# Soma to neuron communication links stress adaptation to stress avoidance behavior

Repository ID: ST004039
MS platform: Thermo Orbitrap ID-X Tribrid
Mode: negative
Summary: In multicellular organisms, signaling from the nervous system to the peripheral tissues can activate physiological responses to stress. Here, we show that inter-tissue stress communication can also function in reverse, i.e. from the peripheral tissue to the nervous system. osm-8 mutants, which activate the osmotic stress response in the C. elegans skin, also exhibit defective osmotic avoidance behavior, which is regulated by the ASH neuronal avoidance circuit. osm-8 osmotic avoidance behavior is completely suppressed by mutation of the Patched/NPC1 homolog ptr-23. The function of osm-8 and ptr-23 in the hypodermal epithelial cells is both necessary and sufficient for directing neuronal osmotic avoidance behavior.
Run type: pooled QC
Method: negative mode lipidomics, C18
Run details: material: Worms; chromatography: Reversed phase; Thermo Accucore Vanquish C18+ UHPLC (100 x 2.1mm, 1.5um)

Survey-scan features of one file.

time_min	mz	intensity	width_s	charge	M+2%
18.49	992.768	6.2e4	17	-	-
18.49	383.171	5.3e4	120	-	-
18.52	771.478	2.8e5	9	2	-
18.52	949.759	8.3e4	8	1	-
18.52	374.190	5.4e4	96	-	-
18.52	413.182	5.3e4	85	-	-
18.52	315.109	4.9e4	124	-	-
18.52	334.159	4.4e4	84	-	-
18.52	339.181	4.4e4	113	-	-
18.54	277.129	9.5e4	18	-	-
18.54	461.203	7.9e4	55	-	-
18.54	533.297	7.1e4	93	-	-
18.54	359.135	7.1e4	43	-	-
18.54	451.218	6.8e4	96	-	-
18.54	401.254	6.1e4	108	-	-
18.54	531.281	5.8e4	93	-	-
18.54	299.223	5.5e4	102	-	-
18.54	623.573	4.9e4	107	-	-
18.54	369.155	4.8e4	20	-	-
18.54	353.269	4.7e4	122	-	-
18.54	501.234	4.6e4	43	-	-
18.54	453.234	4.4e4	44	-	-
18.57	697.610	3.4e5	8	1	-
18.57	876.648	2.1e5	6	-	-
18.57	347.135	7.8e4	85	-	-
18.57	345.228	7.7e4	120	-	-
18.57	281.140	7.3e4	82	-	-
18.57	297.171	6.1e4	44	-	-
18.57	503.250	6.0e4	99	-	-
18.57	274.138	5.8e4	184	-	-
18.57	371.244	5.6e4	113	-	-
18.57	491.286	5.4e4	84	-	-
18.57	452.177	5.0e4	20	-	-
18.57	531.317	5.0e4	99	-	-
18.57	434.211	4.8e4	24	-	-
18.57	258.106	4.7e4	82	-	-
18.57	389.145	4.4e4	14	-	-
18.60	390.185	4.9e4	18	-	-
18.60	455.229	4.5e4	61	-	-
18.62	759.646	3.0e5	6	-	-
18.62	797.652	2.6e5	6	-	-
18.62	317.977	6.3e4	180	-	-
18.62	993.771	4.6e4	12	-	-
18.62	469.229	4.5e4	23	-	-
18.62	349.187	4.3e4	35	-	-
18.65	313.079	2.4e5	6	-	-
18.65	980.768	1.9e5	8	1	-
18.65	782.597	1.6e5	6	-	-
18.67	715.621	2.1e5	5	-	-
18.67	954.752	1.5e5	8	1	-
18.67	901.737	9.9e4	11	-	-
18.70	652.624	2.7e5	6	1	-
18.70	385.259	6.3e4	132	-	-
18.70	746.973	5.1e4	9	-	-
18.70	794.650	4.9e4	11	-	-
18.72	810.682	1.2e5	6	-	-
18.72	355.249	5.2e4	135	-	-
18.72	292.025	5.0e4	26	-	-
18.72	575.308	4.6e4	43	-	-
18.72	549.292	4.4e4	105	-	-
18.75	634.612	4.0e5	6	1	-
18.75	778.617	3.8e5	8	1	-
18.75	670.591	3.7e5	6	1	-
18.75	756.651	3.6e5	6	1	-
18.75	776.638	2.7e5	6	1	-
18.75	680.620	1.9e5	6	-	-
18.75	748.607	1.5e5	6	-	-
18.75	814.584	1.4e5	6	-	-
18.75	711.634	1.4e5	8	-	-
18.75	740.640	1.1e5	8	-	-
18.75	920.865	7.8e4	6	-	-
18.75	309.280	6.5e4	34	-	-
18.75	403.270	6.4e4	104	-	-
18.75	473.275	6.1e4	99	-	-
18.75	357.228	5.8e4	136	-	-
18.75	918.885	5.8e4	6	-	-
18.75	501.307	5.6e4	76	-	-
18.75	375.239	5.5e4	116	-	-
18.75	471.224	5.4e4	93	-	-
18.75	419.265	5.3e4	120	-	-
18.75	515.286	4.8e4	43	-	-
18.75	289.093	4.7e4	27	-	-
18.75	591.339	4.4e4	32	-	-
18.75	353.160	4.4e4	91	-	-
18.77	814.632	3.5e5	8	1	-
18.77	1493.949	6.5e4	15	1	-
18.77	311.114	5.9e4	50	-	-
18.77	283.255	5.0e4	15	-	-
18.77	545.260	4.8e4	41	-	-
18.77	509.260	4.7e4	64	-	-
18.77	289.034	4.6e4	30	-	-
18.80	856.633	3.9e5	6	1	19
18.80	838.675	3.1e5	8	1	-
18.80	818.688	1.9e5	6	-	-
18.80	721.599	1.0e5	12	1	-
18.80	890.663	7.8e4	5	1	-
18.82	1028.768	3.4e5	6	1	-
18.82	1002.752	1.6e5	8	1	-
18.82	759.478	1.3e5	11	2	-
18.82	840.648	8.3e4	6	-	-
18.82	1007.787	4.8e4	11	-	-
18.82	507.245	4.4e4	27	-	-
18.85	946.756	2.1e5	6	1	-
18.85	695.584	1.7e5	12	1	-
18.87	969.771	7.8e4	9	-	-
18.87	1014.789	6.4e4	6	-	-
18.87	945.739	5.8e4	24	-	-
18.90	519.245	5.1e4	41	-	-
18.90	447.260	4.6e4	120	-	-
18.93	772.486	3.8e5	11	2	-
18.93	1030.780	1.2e5	12	1	-
18.98	714.617	3.8e5	6	-	-
18.98	313.078	2.4e5	6	-	-
18.98	443.192	4.3e4	66	-	-
19.00	711.625	2.2e5	6	-	-
19.00	449.203	7.3e4	98	-	-
19.03	711.670	1.9e5	6	-	-
19.03	828.648	1.3e5	11	1	-
19.05	1016.768	3.2e5	8	1	22
19.05	796.614	8.9e4	6	-	-
19.05	1004.767	8.1e4	8	1	-
19.05	253.108	7.0e4	142	-	-
19.08	636.627	2.0e5	6	-	-
19.08	709.599	1.3e5	12	1	-
19.08	966.751	1.1e5	11	1	-
19.08	992.767	8.4e4	17	-	-
19.08	630.583	6.8e4	8	-	-
19.08	766.486	6.3e4	8	2	-
19.08	933.739	5.3e4	21	-	-
19.08	393.213	4.9e4	32	-	-
19.10	994.783	3.7e5	6	1	22
19.10	811.703	3.3e5	6	-	-
19.10	1018.658	1.7e5	6	-	-
19.10	1046.689	1.6e5	8	1	-
19.10	305.023	1.4e5	181	-	-
19.10	959.755	1.3e5	8	1	-
19.10	710.630	9.3e4	9	-	-
19.10	666.640	9.1e4	6	-	-
19.10	479.483	6.1e4	14	-	-
19.10	353.306	5.3e4	29	-	-
19.10	413.327	4.8e4	75	-	-
19.10	427.306	4.3e4	64	-	-
19.13	800.677	3.8e5	11	1	-
19.13	968.766	1.8e5	6	-	-
19.13	962.911	1.4e5	9	-	-
19.13	905.745	8.2e4	8	-	-
19.13	387.026	7.9e4	61	-	-
19.13	754.656	7.7e4	6	-	-
19.13	824.698	6.1e4	6	-	-
19.13	254.221	5.5e4	121	-	-
19.15	838.622	3.3e5	6	-	-
19.15	711.626	3.1e5	8	1	-
19.15	1495.965	8.6e4	14	1	53
19.15	429.249	6.8e4	107	-	-
19.15	270.216	4.3e4	26	-	-
19.18	773.662	3.2e5	11	1	-
19.18	746.643	1.7e5	15	1	-
19.18	760.486	1.6e5	14	2	-
19.18	964.773	1.5e5	9	1	-
19.18	852.690	1.2e5	8	-	-
19.20	854.663	2.5e5	8	1	-
19.23	990.788	6.7e4	11	1	-
19.26	735.614	8.3e4	6	-	-
19.26	993.772	5.9e4	18	-	-
19.28	313.078	2.4e5	6	-	-
19.28	1008.798	1.6e5	20	1	-
19.28	954.752	9.6e4	8	1	-
19.28	947.755	6.9e4	26	1	-
19.28	1042.783	6.8e4	8	-	-
19.31	982.783	2.6e5	8	1	-
19.31	679.588	1.1e5	6	-	-
19.31	519.245	4.8e4	70	-	-
19.33	773.494	3.1e5	11	2	-
19.33	966.788	2.3e5	5	1	-
19.33	272.122	4.6e4	123	-	-
19.36	728.632	3.3e5	5	-	-
19.36	814.693	1.7e5	6	-	-
19.36	952.773	8.9e4	18	-	-
19.36	783.635	6.4e4	20	-	-
19.36	961.770	5.5e4	34	1	-
19.38	1006.783	2.4e5	6	1	-
19.38	756.699	1.1e5	11	-	-
19.38	415.306	4.8e4	20	-	-
19.38	390.185	4.3e4	93	-	-
19.41	980.768	1.7e5	14	1	-
19.41	931.760	1.3e5	9	1	-
19.41	868.679	1.0e5	6	-	-
19.41	970.779	5.7e4	41	-	-
19.43	389.291	1.0e5	156	-	-
19.46	325.238	5.7e4	125	-	-
19.46	313.202	5.0e4	141	-	-
19.48	978.789	1.3e5	8	1	-
19.48	680.655	1.1e5	5	-	-
19.48	369.301	7.7e4	205	-	-
19.48	953.776	6.7e4	11	-	-
19.48	399.166	5.1e4	119	-	-
19.48	1019.787	4.7e4	17	-	-
19.51	297.207	5.2e4	93	-	-
19.51	434.211	4.8e4	64	-	-
19.54	787.678	2.7e5	6	-	-
19.54	842.663	1.9e5	8	1	-
19.54	662.642	1.2e5	5	-	-
19.54	973.771	9.4e4	11	1	-
19.54	1497.981	8.1e4	17	1	-
19.54	369.155	5.0e4	84	-	-
19.54	397.187	4.6e4	73	-	-
19.56	313.078	2.1e5	6	-	-
19.56	417.322	1.4e5	95	-	-
19.56	761.494	1.3e5	11	2	-
19.56	355.140	5.3e4	66	-	-
19.59	980.804	2.0e5	9	1	-
19.59	945.775	1.1e5	20	1	-
19.61	723.614	1.8e5	6	1	-
19.61	954.788	1.5e5	6	1	-
19.61	957.775	7.9e4	12	1	-
19.61	325.311	4.7e4	77	-	-
19.61	919.760	4.7e4	6	-	-
19.64	992.804	1.7e5	15	1	-
19.64	418.325	4.5e4	92	-	-
19.64	295.119	4.4e4	29	-	-
19.66	994.783	4.0e5	9	1	-
19.66	1022.814	1.5e5	8	1	-
19.66	774.501	1.4e5	14	2	-
19.69	856.679	2.8e5	8	1	21
19.69	968.767	1.7e5	8	1	-
19.69	967.760	4.7e4	12	-	-
19.71	493.499	2.2e5	8	1	-
19.71	798.719	2.0e5	6	1	-
19.71	987.786	6.6e4	14	1	-
19.71	427.197	4.6e4	126	-	-
19.71	325.275	4.3e4	122	-	-
19.74	1044.800	7.4e4	6	-	-
19.74	309.171	6.2e4	151	-	-
19.74	366.270	5.3e4	79	-	-
19.76	313.078	2.0e5	6	-	-
19.76	994.819	1.5e5	14	1	-
19.76	1020.799	1.4e5	12	1	-
19.76	943.759	9.8e4	9	1	-
19.76	934.780	7.7e4	8	-	-
19.76	463.346	5.1e4	86	-	-
19.79	1046.689	3.1e5	6	1	-
19.79	766.692	2.2e5	9	1	-
19.79	836.454	1.7e5	6	-	-
19.79	833.455	1.5e5	6	-	-
19.79	297.280	1.4e5	84	1	-
19.79	537.347	1.2e5	119	-	-
19.79	737.630	1.2e5	6	-	-
19.79	271.228	7.7e4	145	-	-
19.79	256.200	7.4e4	12	-	-
19.79	454.193	5.2e4	101	-	-
19.79	339.327	5.1e4	70	-	-
19.79	355.212	5.0e4	136	-	-
19.79	431.265	4.6e4	29	-	-
19.79	404.201	4.3e4	53	-	-
19.81	311.296	1.1e5	98	-	-
19.81	283.254	5.7e4	53	-	-
19.81	976.789	5.4e4	20	-	-
19.81	919.758	5.2e4	9	-	-
19.81	341.270	4.7e4	116	-	-
19.81	359.244	4.4e4	43	-	-
19.84	870.695	1.1e5	9	1	-
19.84	260.122	8.0e4	209	-	-
19.84	339.254	4.3e4	82	-	-
19.87	980.804	1.5e5	8	-	-
19.87	277.181	1.2e5	96	-	-
19.87	283.255	8.0e4	27	-	-
19.87	975.786	5.3e4	18	-	-
19.89	346.260	1.3e5	103	1	-
19.92	365.267	1.9e5	118	-	-
19.92	959.791	1.4e5	8	1	-
19.92	931.760	7.8e4	8	1	-
19.92	1007.822	5.6e4	12	-	-
19.92	468.281	4.8e4	127	-	-
19.92	501.270	4.6e4	30	-	-
19.94	798.718	3.1e5	6	1	-
19.94	996.799	2.9e5	17	1	32
19.94	313.078	1.8e5	6	-	-
19.94	933.776	9.6e4	8	-	-
19.97	782.724	9.5e4	9	-	-
19.97	1017.807	8.2e4	18	-	-
19.97	299.202	6.8e4	90	-	-
19.97	971.789	6.5e4	20	-	-
19.99	391.288	7.6e4	84	-	-
20.02	888.542	3.5e5	5	-	-
20.02	1008.835	1.4e5	11	1	-
20.02	1034.815	8.3e4	9	1	-
20.04	768.708	2.6e5	6	-	-
20.04	982.819	1.4e5	11	1	-
20.04	947.791	1.2e5	8	1	-
20.04	283.273	5.9e4	82	-	-
20.04	777.591	5.0e4	29	-	-
20.04	383.244	4.5e4	37	-	-
20.07	986.708	1.4e5	6	-	-
20.07	973.807	1.2e5	8	1	-
20.07	985.804	4.5e4	11	-	-
20.09	1022.815	3.8e5	8	1	29
20.09	657.531	5.0e4	6	-	-
20.12	521.530	7.2e4	23	1	-
20.12	257.240	6.9e4	128	-	-
20.12	966.788	5.8e4	9	-	-
20.12	467.303	5.5e4	164	-	-
20.14	996.834	3.0e5	6	1	-
20.14	751.645	5.2e4	9	-	-
20.14	933.775	4.6e4	15	-	-
20.17	992.804	3.8e5	6	1	-
20.17	313.078	2.0e5	46	-	-
20.17	290.969	1.5e5	51	-	-
20.17	466.310	1.0e5	156	-	-
20.17	961.806	9.0e4	8	1	-
20.17	297.047	7.6e4	52	-	-
20.20	385.314	8.9e4	91	-	-
20.20	968.804	8.2e4	8	1	-
20.20	935.790	4.4e4	14	-	-
20.22	1010.814	3.9e5	6	1	22
20.22	775.612	1.7e5	75	1	24
20.22	1018.820	1.4e5	8	1	-
20.22	337.236	1.4e5	135	1	-
20.22	369.283	1.3e5	92	-	-
20.22	341.966	1.0e5	79	-	-
20.22	974.708	7.9e4	9	-	-
20.22	962.709	6.8e4	9	-	-
20.22	451.325	5.7e4	68	-	-
20.22	331.213	5.3e4	12	-	-
20.22	350.161	4.4e4	89	-	-
20.22	371.244	4.3e4	37	-	-
20.25	1102.752	3.6e5	5	1	-
20.25	854.457	3.5e5	5	-	-
20.25	1074.721	2.2e5	5	-	-
20.25	311.186	1.2e5	129	-	-
20.25	263.950	1.1e5	56	-	-
20.25	701.594	8.3e4	44	1	-
20.25	391.315	7.8e4	59	-	-
20.25	893.722	7.6e4	6	1	-
20.25	283.275	5.9e4	63	-	-
20.25	917.744	5.6e4	9	-	-
20.25	633.655	4.7e4	15	-	-
20.25	255.049	4.4e4	39	-	-
20.27	980.804	3.0e5	8	1	-
20.27	391.306	9.3e4	71	-	-
20.27	269.176	9.2e4	92	-	-
20.27	969.775	6.8e4	6	-	-
20.27	988.723	6.4e4	6	-	-
20.27	314.010	6.4e4	81	-	-
20.27	314.078	5.5e4	22	-	-
20.27	328.026	5.2e4	51	-	-
20.27	315.218	5.0e4	73	-	-
20.27	347.263	4.8e4	14	-	-
20.27	538.349	4.6e4	62	-	-
20.27	959.790	4.4e4	9	1	-
20.30	463.328	1.3e5	125	-	-
20.30	1006.820	1.2e5	11	1	-
20.30	1036.829	8.6e4	11	1	-
20.30	905.744	5.9e4	11	1	-
20.30	399.330	5.6e4	88	-	-
20.30	273.171	4.9e4	104	-	-
20.32	907.738	7.2e4	8	1	-
20.37	1008.835	2.7e5	7	1	30
20.37	950.708	6.5e4	9	1	-
20.37	283.255	6.3e4	24	-	-
20.40	982.819	1.7e5	11	1	21
20.40	916.573	1.4e5	5	-	-
20.40	975.822	8.0e4	6	-	-
20.42	892.517	1.0e5	5	-	-
20.42	265.947	4.7e4	38	-	-
20.44	1024.829	5.6e4	11	1	-
20.44	895.738	4.8e4	6	-	-
20.44	964.724	4.5e4	6	-	-
20.50	926.708	4.8e4	9	-	-
20.52	1022.850	5.8e4	8	-	-
20.52	685.562	4.5e4	4	-	-
20.56	1008.835	1.2e5	7	1	-
20.57	1006.493	1.9e5	5	1	-
20.57	535.546	1.2e5	4	-	-
20.57	294.179	7.2e4	69	-	-
20.59	889.517	9.2e4	5	-	-
20.59	892.516	8.8e4	5	1	-
20.59	882.488	8.6e4	5	-	-
20.59	1131.786	7.9e4	5	-	-
20.61	949.749	1.3e5	6	-	-
20.61	952.724	7.0e4	6	1	-
20.61	1010.849	5.6e4	10	1	-
20.61	258.023	5.2e4	50	-	-
20.61	311.206	4.9e4	30	-	-
20.64	263.940	7.1e4	36	-	-
20.68	932.828	1.3e5	4	1	-
20.68	983.812	7.0e4	7	1	-
20.68	963.765	5.7e4	4	1	-
20.69	944.604	5.1e4	3	-	-
20.74	938.775	1.3e5	9	1	-
20.78	951.765	4.9e4	6	1	-
20.79	937.771	2.2e5	9	-	-
20.83	913.750	6.1e4	4	1	-
20.84	996.579	9.5e4	4	1	-
20.84	937.538	8.2e4	4	1	-
20.85	916.833	6.4e4	4	1	-
20.87	977.781	5.8e4	5	1	-
20.89	927.765	8.9e4	4	1	20
20.91	960.859	4.3e4	6	1	-
20.93	889.749	5.8e4	3	1	-
20.93	953.780	5.5e4	4	1	-
